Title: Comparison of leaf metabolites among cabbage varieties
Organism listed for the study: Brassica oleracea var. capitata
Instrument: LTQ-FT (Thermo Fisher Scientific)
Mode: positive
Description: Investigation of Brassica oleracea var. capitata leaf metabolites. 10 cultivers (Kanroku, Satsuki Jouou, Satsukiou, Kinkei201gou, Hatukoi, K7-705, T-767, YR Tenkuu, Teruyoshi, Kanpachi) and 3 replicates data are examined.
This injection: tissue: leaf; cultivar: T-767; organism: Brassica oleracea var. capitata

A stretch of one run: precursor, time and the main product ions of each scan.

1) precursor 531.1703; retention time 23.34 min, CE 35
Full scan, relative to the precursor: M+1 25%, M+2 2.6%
175.1097 [16] | 207.0853 [95] | 225.1302 [2] | 291.1285 [4] | 350.9880 [34] | 368.9826 [100]

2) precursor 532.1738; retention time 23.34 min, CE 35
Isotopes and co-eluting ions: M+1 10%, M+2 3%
175.1359 [9] | 176.1255 [6] | 207.1001 [83] | 208.1836 [59] | 225.1285 [3] | 291.2552 [3] | 292.0856 [3] | 351.0120 [20] | 352.0628 [37] | 369.0630 [41] | 370.0541 [100]

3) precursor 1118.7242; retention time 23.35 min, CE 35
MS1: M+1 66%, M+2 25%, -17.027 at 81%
1103.6812 [100]

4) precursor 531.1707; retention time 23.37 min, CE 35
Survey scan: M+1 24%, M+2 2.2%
175.1571 [14] | 207.0777 [92] | 225.0638 [3] | 291.0824 [3] | 351.0083 [35] | 368.9991 [100]

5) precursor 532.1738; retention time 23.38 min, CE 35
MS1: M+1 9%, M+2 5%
175.1007 [7] | 176.1919 [4] | 207.1136 [82] | 208.1522 [60] | 292.1980 [3] | 351.0596 [12] | 352.0693 [41] | 369.0661 [36] | 370.0560 [100]

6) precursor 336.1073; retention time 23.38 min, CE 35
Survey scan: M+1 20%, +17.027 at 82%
160.1339 [100]

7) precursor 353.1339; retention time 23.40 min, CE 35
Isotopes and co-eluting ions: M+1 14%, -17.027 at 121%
129.1341 [9] | 307.8904 [15] | 335.0920 [14] | 336.1179 [100] | 337.1180 [2]

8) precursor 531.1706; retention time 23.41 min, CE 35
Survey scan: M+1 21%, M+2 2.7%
175.0830 [16] | 207.1691 [88] | 225.1171 [3] | 291.1784 [3] | 351.0175 [34] | 369.1168 [100]

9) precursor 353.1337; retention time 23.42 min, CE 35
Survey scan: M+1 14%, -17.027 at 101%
129.2135 [3] | 336.0749 [100]

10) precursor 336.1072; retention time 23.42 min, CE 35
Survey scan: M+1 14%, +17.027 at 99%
132.1282 [2] | 160.0836 [100]

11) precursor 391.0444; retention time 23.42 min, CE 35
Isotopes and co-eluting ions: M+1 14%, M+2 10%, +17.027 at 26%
130.0974 [100] | 149.0284 [25] | 162.0999 [46] | 167.0280 [9] | 278.8317 [5] | 308.0378 [2] | 309.9231 [9] | 310.9024 [69] | 334.9819 [2] | 373.1337 [5] | 374.4470 [4] | 375.3466 [3]

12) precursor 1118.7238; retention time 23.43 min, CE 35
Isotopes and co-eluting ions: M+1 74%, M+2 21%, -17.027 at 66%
338.2354 [58] | 549.4070 [60] | 666.2018 [42] | 810.4597 [72] | 870.1956 [100] | 941.2617 [63] | 977.7183 [53]

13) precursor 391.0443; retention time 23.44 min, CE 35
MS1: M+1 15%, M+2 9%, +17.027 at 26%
130.0779 [100] | 149.0525 [22] | 162.1687 [39] | 167.0841 [7] | 182.1803 [3] | 279.0522 [5] | 308.9386 [2] | 310.2735 [16] | 310.8970 [58] | 373.2376 [2] | 374.3412 [4]

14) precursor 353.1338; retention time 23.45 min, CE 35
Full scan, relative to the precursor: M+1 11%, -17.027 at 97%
147.1453 [8] | 160.1839 [2] | 207.0832 [6] | 209.1391 [2] | 308.0120 [19] | 311.2526 [5] | 336.1228 [100] | 337.0432 [4]

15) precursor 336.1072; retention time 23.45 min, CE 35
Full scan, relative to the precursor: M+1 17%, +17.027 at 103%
132.1691 [2] | 160.1240 [100]

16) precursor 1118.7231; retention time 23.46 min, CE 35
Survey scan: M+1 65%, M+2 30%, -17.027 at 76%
794.5579 [100] | 1004.4626 [100] | 1099.8654 [24]

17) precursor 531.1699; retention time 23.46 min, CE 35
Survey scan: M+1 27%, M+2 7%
175.0572 [18] | 207.0555 [100] | 291.1314 [3] | 350.9768 [36] | 368.9921 [95]

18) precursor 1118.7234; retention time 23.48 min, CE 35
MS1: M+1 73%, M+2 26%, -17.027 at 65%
427.3745 [72] | 607.5729 [100] | 609.4235 [59] | 627.5443 [100] | 649.6650 [46] | 731.1617 [65] | 862.4006 [54] | 956.1522 [50] | 979.1843 [72] | 1046.0449 [21] | 1099.7936 [60]

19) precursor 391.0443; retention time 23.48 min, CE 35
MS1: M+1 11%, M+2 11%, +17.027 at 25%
149.0190 [69] | 162.0687 [53] | 167.0700 [16] | 231.2020 [6] | 278.8905 [22] | 308.0850 [2] | 309.1496 [3] | 310.1582 [15] | 310.9129 [100] | 346.3113 [4] | 359.1305 [2] | 372.2215 [5] | 373.2097 [8] | 375.1500 [3] | 377.3447 [4]

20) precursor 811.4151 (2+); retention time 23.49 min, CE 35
665.9253 [8] | 666.5912 [4] | 680.1080 [46] | 681.0123 [11] | 722.6215 [12] | 728.2164 [6] | 736.6181 [100] | 737.4786 [19] | 787.8884 [7] | 788.6422 [13] | 793.0616 [7] | 794.1044 [5] | 1065.4990 [7] | 1066.4877 [5] | 1164.4966 [14] | 1165.6028 [10] | 1221.6335 [6] | 1222.6302 [6]

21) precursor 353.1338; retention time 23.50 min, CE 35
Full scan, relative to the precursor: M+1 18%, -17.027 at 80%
129.1516 [69] | 130.0921 [2] | 147.0975 [13] | 155.1019 [3] | 163.1713 [8] | 207.1730 [6] | 288.9334 [5] | 290.2528 [3] | 293.1616 [5] | 308.1577 [50] | 321.0776 [5] | 325.2285 [3] | 328.8885 [2] | 334.3365 [7] | 335.1615 [31] | 336.1572 [100] | 337.1378 [5] | 339.2232 [3]

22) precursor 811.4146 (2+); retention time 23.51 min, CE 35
666.1826 [14] | 680.1095 [49] | 681.0228 [9] | 722.6904 [13] | 723.4842 [3] | 736.6259 [100] | 737.4422 [20] | 788.0532 [14] | 789.0341 [7] | 793.8201 [7] | 801.7321 [8] | 1065.5122 [8] | 1066.5122 [4] | 1164.5801 [17] | 1165.5950 [12] | 1166.6470 [4] | 1221.5991 [6] | 1222.5488 [6]

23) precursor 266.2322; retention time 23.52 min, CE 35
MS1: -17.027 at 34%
138.0577 [3] | 166.1179 [11] | 167.0783 [4] | 174.0098 [6] | 194.9440 [2] | 202.0347 [49] | 225.1037 [4] | 230.0517 [2] | 237.9568 [100] | 238.8887 [3] | 248.0744 [7] | 249.1625 [24] | 250.0383 [5] | 250.9852 [23]

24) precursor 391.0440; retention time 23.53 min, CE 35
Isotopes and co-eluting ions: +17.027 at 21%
128.0216 [4] | 130.1557 [58] | 148.9743 [100] | 162.1259 [23] | 167.1247 [29] | 231.1063 [5] | 232.0258 [8] | 278.2454 [5] | 279.1022 [23] | 310.8904 [39] | 322.9238 [6] | 331.0076 [5] | 338.0204 [8] | 345.1815 [4] | 349.9051 [5] | 371.9883 [4] | 373.1251 [7] | 375.3632 [6]

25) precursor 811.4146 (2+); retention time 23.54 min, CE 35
666.2022 [12] | 680.1547 [43] | 680.9494 [17] | 722.7234 [12] | 728.0115 [5] | 736.7187 [100] | 737.5695 [30] | 788.3123 [16] | 789.0425 [4] | 793.5468 [12] | 994.4263 [4] | 995.5731 [4] | 1065.4353 [5] | 1066.5016 [7] | 1164.5271 [11] | 1165.5533 [16] | 1166.5396 [4] | 1222.5885 [7]

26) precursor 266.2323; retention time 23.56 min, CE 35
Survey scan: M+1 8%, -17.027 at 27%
138.1070 [5] | 166.0200 [9] | 167.1062 [5] | 173.9954 [9] | 202.1150 [46] | 203.0632 [4] | 220.1128 [4] | 238.0432 [100] | 239.0943 [3] | 249.2085 [7] | 250.1132 [5] | 251.0434 [45]

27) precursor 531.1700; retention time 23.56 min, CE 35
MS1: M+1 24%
175.1369 [13] | 207.1815 [74] | 225.0481 [2] | 290.9821 [4] | 351.0656 [39] | 368.9967 [100]

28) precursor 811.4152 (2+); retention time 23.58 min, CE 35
666.0050 [16] | 680.1021 [67] | 681.0430 [15] | 722.6606 [14] | 727.6367 [6] | 736.3294 [72] | 737.0207 [100] | 787.7983 [13] | 788.5607 [20] | 793.2504 [10] | 794.0464 [8] | 801.9246 [10] | 1065.4730 [11] | 1066.4265 [7] | 1164.5366 [18] | 1165.5355 [15] | 1221.6732 [7] | 1222.5635 [7]

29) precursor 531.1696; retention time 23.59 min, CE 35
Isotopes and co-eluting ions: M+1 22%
175.1133 [12] | 207.1396 [86] | 225.1481 [2] | 291.0223 [3] | 351.0902 [30] | 369.0781 [100]

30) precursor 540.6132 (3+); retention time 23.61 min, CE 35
183.4568 [12] | 262.3810 [7] | 305.4398 [16] | 399.4642 [8] | 442.4407 [9] | 452.1989 [7] | 453.9097 [23] | 456.2502 [16] | 477.8820 [9] | 482.0433 [44] | 510.2598 [8] | 513.2324 [8] | 522.9481 [48] | 525.6470 [18] | 532.3604 [30] | 582.8509 [8] | 609.3350 [10] | 736.5502 [100]

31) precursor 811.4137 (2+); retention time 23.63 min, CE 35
665.9415 [8] | 666.5698 [9] | 680.1387 [49] | 680.9316 [11] | 722.6909 [12] | 727.7545 [5] | 736.6605 [100] | 737.4344 [24] | 788.1458 [18] | 789.0211 [5] | 793.6653 [6] | 801.7468 [5] | 1065.5403 [6] | 1066.5587 [5] | 1164.4915 [14] | 1165.5249 [14] | 1221.5099 [7] | 1222.6040 [5]

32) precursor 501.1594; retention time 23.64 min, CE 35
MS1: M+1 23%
145.1422 [6] | 177.0344 [97] | 261.0579 [3] | 321.1521 [30] | 339.0522 [100]

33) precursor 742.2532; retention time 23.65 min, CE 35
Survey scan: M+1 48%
339.0756 [100] | 363.3599 [8] | 432.3017 [8] | 478.0536 [7] | 500.9746 [75] | 513.5748 [13] | 549.9836 [9] | 596.7927 [24] | 610.0269 [9] | 627.3250 [11] | 632.4330 [19] | 645.4223 [12] | 694.4282 [10] | 707.2167 [8] | 722.6526 [12] | 723.5053 [7] | 726.3124 [59] | 727.7173 [15]

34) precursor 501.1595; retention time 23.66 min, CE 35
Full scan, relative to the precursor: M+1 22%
145.0901 [6] | 177.0734 [100] | 195.1176 [2] | 321.1636 [27] | 339.0340 [90]

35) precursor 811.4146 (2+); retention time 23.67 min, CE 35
665.8463 [6] | 666.4905 [9] | 680.1407 [48] | 680.9996 [11] | 722.6202 [13] | 727.7419 [4] | 736.6203 [100] | 737.4738 [17] | 788.1843 [18] | 788.9033 [4] | 793.6754 [8] | 801.7841 [6] | 1065.5454 [7] | 1066.5706 [5] | 1164.5146 [12] | 1165.5430 [11] | 1221.5697 [5] | 1222.5284 [5]

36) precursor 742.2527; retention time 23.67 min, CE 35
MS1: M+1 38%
320.9487 [43] | 332.3607 [14] | 338.9688 [70] | 500.7940 [100] | 501.6028 [15] | 557.8814 [12] | 560.9946 [14] | 612.0004 [71] | 620.8529 [28] | 652.6889 [18] | 659.4349 [12] | 667.4438 [29] | 670.4324 [7] | 674.3615 [63] | 705.9689 [11] | 717.3470 [47] | 720.5536 [19] | 724.2271 [77]

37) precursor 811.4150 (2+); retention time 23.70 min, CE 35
666.2219 [13] | 680.2122 [56] | 680.9690 [15] | 722.8979 [15] | 723.6251 [6] | 736.7091 [100] | 737.4959 [32] | 788.3208 [14] | 789.0990 [5] | 793.5881 [9] | 801.6721 [5] | 1065.5305 [5] | 1066.5117 [8] | 1164.5070 [9] | 1165.5514 [15] | 1166.6245 [7] | 1221.4813 [5] | 1222.5376 [8]

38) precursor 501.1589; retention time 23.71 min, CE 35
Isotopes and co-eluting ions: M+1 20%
145.1227 [5] | 177.1438 [100] | 195.0875 [2] | 321.1008 [33] | 339.0456 [96]

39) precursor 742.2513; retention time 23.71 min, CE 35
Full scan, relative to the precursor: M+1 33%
338.9792 [83] | 476.5447 [49] | 493.1905 [36] | 498.1362 [52] | 501.3902 [31] | 544.3114 [35] | 562.2053 [35] | 571.2263 [69] | 580.2198 [39] | 584.9597 [45] | 593.6205 [31] | 595.5899 [60] | 596.5078 [55] | 603.3760 [66] | 692.0504 [31] | 718.3346 [65] | 723.5552 [100] | 724.3049 [50]

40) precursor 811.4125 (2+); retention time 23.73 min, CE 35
666.1874 [12] | 680.2375 [42] | 680.9545 [15] | 722.7523 [6] | 723.4620 [6] | 728.0742 [8] | 736.6705 [100] | 737.4483 [27] | 788.2623 [15] | 788.9912 [8] | 793.1895 [5] | 794.0994 [6] | 1065.5017 [6] | 1066.5154 [7] | 1164.6256 [11] | 1165.6023 [16] | 1166.6770 [6] | 1222.6614 [6]

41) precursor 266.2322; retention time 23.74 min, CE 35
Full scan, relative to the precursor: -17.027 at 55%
81.0812 [3] | 138.1253 [4] | 166.0309 [13] | 167.0259 [2] | 173.9963 [8] | 195.2058 [2] | 201.9969 [57] | 221.0117 [2] | 222.0671 [4] | 225.0306 [6] | 237.9202 [98] | 239.0502 [5] | 249.0754 [100] | 250.1286 [8] | 251.0440 [41]

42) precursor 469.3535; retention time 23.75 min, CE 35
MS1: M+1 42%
245.1401 [13] | 265.0101 [12] | 296.9924 [13] | 313.2023 [18] | 340.0740 [100] | 369.2413 [12] | 393.8218 [20] | 395.2871 [35] | 410.0068 [18] | 412.1201 [19] | 412.8657 [22] | 423.0029 [76] | 428.1536 [23] | 433.6608 [15] | 441.2432 [14] | 448.2132 [19] | 451.2818 [93] | 452.2766 [12]

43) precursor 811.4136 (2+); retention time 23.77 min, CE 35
666.1751 [12] | 680.1538 [53] | 681.0067 [7] | 722.3651 [4] | 723.0989 [10] | 736.6454 [100] | 737.5515 [18] | 788.1096 [15] | 789.0705 [7] | 793.4089 [9] | 801.8372 [8] | 1065.5596 [5] | 1066.5115 [4] | 1164.5339 [15] | 1165.5687 [11] | 1166.5632 [4] | 1221.5149 [4] | 1222.5466 [5]

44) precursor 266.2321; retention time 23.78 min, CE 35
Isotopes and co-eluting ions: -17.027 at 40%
138.0457 [4] | 166.0934 [18] | 167.0801 [5] | 167.9583 [2] | 174.0687 [11] | 195.1758 [2] | 202.0833 [51] | 203.0738 [5] | 223.0280 [5] | 225.0172 [7] | 238.0764 [100] | 249.0029 [37] | 250.0549 [10] | 250.9960 [28]

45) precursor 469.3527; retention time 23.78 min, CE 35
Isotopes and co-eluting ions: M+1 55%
255.0176 [14] | 283.2449 [7] | 309.0510 [8] | 309.8768 [12] | 330.9815 [13] | 339.8419 [29] | 388.2312 [10] | 395.1963 [10] | 396.0157 [7] | 409.0545 [10] | 422.6903 [47] | 423.4508 [11] | 425.0663 [40] | 436.9843 [26] | 445.2159 [13] | 451.2303 [100] | 452.0887 [13] | 460.1500 [15]

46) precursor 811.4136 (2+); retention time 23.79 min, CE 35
666.0757 [12] | 680.1038 [49] | 680.9270 [9] | 722.6563 [9] | 727.7194 [4] | 736.6656 [100] | 737.4340 [14] | 787.8560 [6] | 788.5485 [12] | 793.6356 [6] | 801.7386 [6] | 1065.5177 [6] | 1066.4777 [5] | 1164.5417 [15] | 1165.5063 [14] | 1166.6073 [4] | 1221.6506 [5] | 1222.6914 [5]

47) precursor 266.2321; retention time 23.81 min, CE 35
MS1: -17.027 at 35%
166.1388 [9] | 166.9585 [7] | 173.9925 [7] | 193.0381 [2] | 202.0961 [54] | 203.0344 [4] | 222.1023 [5] | 223.1252 [5] | 225.0288 [3] | 237.9437 [100] | 238.8206 [7] | 249.0390 [10] | 249.9822 [7] | 250.9557 [40]

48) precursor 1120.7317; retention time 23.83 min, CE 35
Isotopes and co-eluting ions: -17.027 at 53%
441.9139 [12] | 604.2095 [25] | 636.2208 [9] | 684.9061 [20] | 690.4432 [25] | 767.0139 [18] | 778.1667 [56] | 782.5634 [15] | 790.1148 [9] | 808.9459 [9] | 863.6178 [45] | 882.9443 [16] | 889.7550 [13] | 990.0417 [100] | 1007.6021 [48] | 1036.6251 [12] | 1093.8787 [24] | 1101.6646 [29]

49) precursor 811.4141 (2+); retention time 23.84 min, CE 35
665.8503 [6] | 666.5090 [14] | 680.1252 [62] | 680.9741 [10] | 722.6726 [14] | 723.5834 [6] | 727.9271 [6] | 736.3865 [48] | 736.9996 [100] | 787.8222 [6] | 788.5093 [16] | 793.2585 [8] | 794.1115 [6] | 1065.4644 [6] | 1066.4722 [10] | 1164.5500 [17] | 1165.5918 [17] | 1222.5828 [8]

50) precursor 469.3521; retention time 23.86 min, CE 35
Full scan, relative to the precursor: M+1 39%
184.1628 [31] | 190.0105 [14] | 211.2105 [7] | 248.2693 [8] | 290.8862 [11] | 309.9303 [41] | 330.0361 [15] | 340.1357 [12] | 353.2610 [7] | 366.0373 [7] | 395.9335 [9] | 414.2613 [14] | 422.8660 [10] | 425.3371 [9] | 432.3810 [11] | 451.3127 [100] | 457.3735 [7] | 460.4921 [23]

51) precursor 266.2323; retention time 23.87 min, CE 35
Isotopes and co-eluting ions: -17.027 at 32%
138.0482 [3] | 165.9524 [13] | 167.0683 [6] | 174.0479 [8] | 202.0606 [78] | 203.1238 [6] | 220.0705 [2] | 222.2146 [4] | 237.9512 [100] | 249.2402 [36] | 250.0621 [6] | 251.0546 [38]

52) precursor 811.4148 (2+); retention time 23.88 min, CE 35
666.1796 [13] | 679.8436 [18] | 680.4890 [32] | 722.3676 [4] | 723.0632 [10] | 736.7040 [100] | 737.5220 [16] | 788.2117 [17] | 789.0142 [6] | 793.4418 [10] | 801.7547 [4] | 1065.4666 [6] | 1066.5773 [4] | 1164.4972 [11] | 1165.5420 [13] | 1166.5927 [5] | 1221.5465 [4] | 1222.6210 [6]

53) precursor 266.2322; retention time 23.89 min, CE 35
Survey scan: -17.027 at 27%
166.1766 [6] | 167.1376 [7] | 174.0962 [7] | 175.0490 [3] | 202.0667 [56] | 203.0757 [6] | 223.0919 [5] | 225.1167 [2] | 238.0875 [100] | 239.2374 [3] | 248.2763 [9] | 249.0910 [57] | 250.1104 [15] | 250.9762 [45]

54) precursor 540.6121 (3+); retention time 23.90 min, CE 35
283.3935 [11] | 379.0385 [32] | 410.4215 [29] | 448.4026 [34] | 472.1003 [30] | 479.2862 [54] | 481.8192 [47] | 485.3224 [10] | 496.3480 [18] | 499.2198 [40] | 504.1120 [21] | 505.2654 [12] | 511.0926 [14] | 522.2747 [30] | 523.3134 [10] | 632.9213 [100] | 736.2542 [81] | 801.1288 [14]

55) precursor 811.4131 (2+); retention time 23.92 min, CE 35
665.9544 [9] | 666.6054 [7] | 679.8919 [30] | 680.5253 [27] | 722.4186 [7] | 723.0469 [8] | 727.6482 [5] | 736.5464 [100] | 737.4599 [18] | 788.0982 [20] | 793.6036 [7] | 801.7195 [6] | 1065.4998 [8] | 1066.4802 [5] | 1164.5732 [15] | 1165.5598 [12] | 1221.5769 [6] | 1222.5970 [4]

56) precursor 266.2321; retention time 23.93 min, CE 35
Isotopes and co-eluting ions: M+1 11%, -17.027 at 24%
166.1568 [7] | 167.1864 [4] | 174.0541 [8] | 202.0072 [57] | 203.0681 [4] | 222.9624 [5] | 225.1077 [8] | 238.0460 [100] | 239.1468 [3] | 248.1695 [5] | 249.1637 [25] | 251.1026 [31]

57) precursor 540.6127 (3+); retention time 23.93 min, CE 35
253.9498 [28] | 270.1525 [25] | 298.1260 [20] | 301.1552 [28] | 340.4452 [22] | 344.3018 [17] | 350.2961 [20] | 407.2361 [36] | 436.2723 [29] | 450.0864 [34] | 481.4282 [25] | 493.2285 [25] | 494.6588 [100] | 512.0494 [24] | 522.8272 [30] | 680.0556 [42] | 737.7864 [36] | 750.5613 [21]

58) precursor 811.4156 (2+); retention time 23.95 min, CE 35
665.9202 [6] | 666.6483 [11] | 680.1613 [55] | 680.9937 [9] | 722.7850 [12] | 728.1320 [7] | 736.7844 [100] | 737.5380 [21] | 788.2342 [19] | 789.0334 [8] | 793.6403 [12] | 1065.4790 [5] | 1066.4924 [5] | 1164.5760 [11] | 1165.5846 [14] | 1166.4989 [5] | 1221.6052 [5] | 1222.6310 [7]

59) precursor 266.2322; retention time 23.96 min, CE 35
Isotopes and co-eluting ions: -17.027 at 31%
137.9765 [6] | 166.0737 [9] | 167.0444 [8] | 174.0600 [6] | 175.0526 [5] | 202.0794 [53] | 203.0448 [5] | 222.9010 [3] | 224.9727 [5] | 238.0393 [100] | 239.1410 [6] | 248.2483 [6] | 249.1276 [12] | 249.9633 [10] | 251.0097 [40]

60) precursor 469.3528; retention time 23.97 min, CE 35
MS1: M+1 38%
309.9964 [100] | 320.9733 [12] | 325.7679 [20] | 336.1823 [10] | 339.9163 [10] | 341.2271 [9] | 353.0685 [9] | 376.7007 [10] | 388.2293 [11] | 410.0436 [27] | 413.1548 [11] | 423.0042 [15] | 426.3803 [18] | 437.0325 [10] | 451.0109 [92] | 454.0230 [10] | 459.7107 [12] | 460.4306 [8]
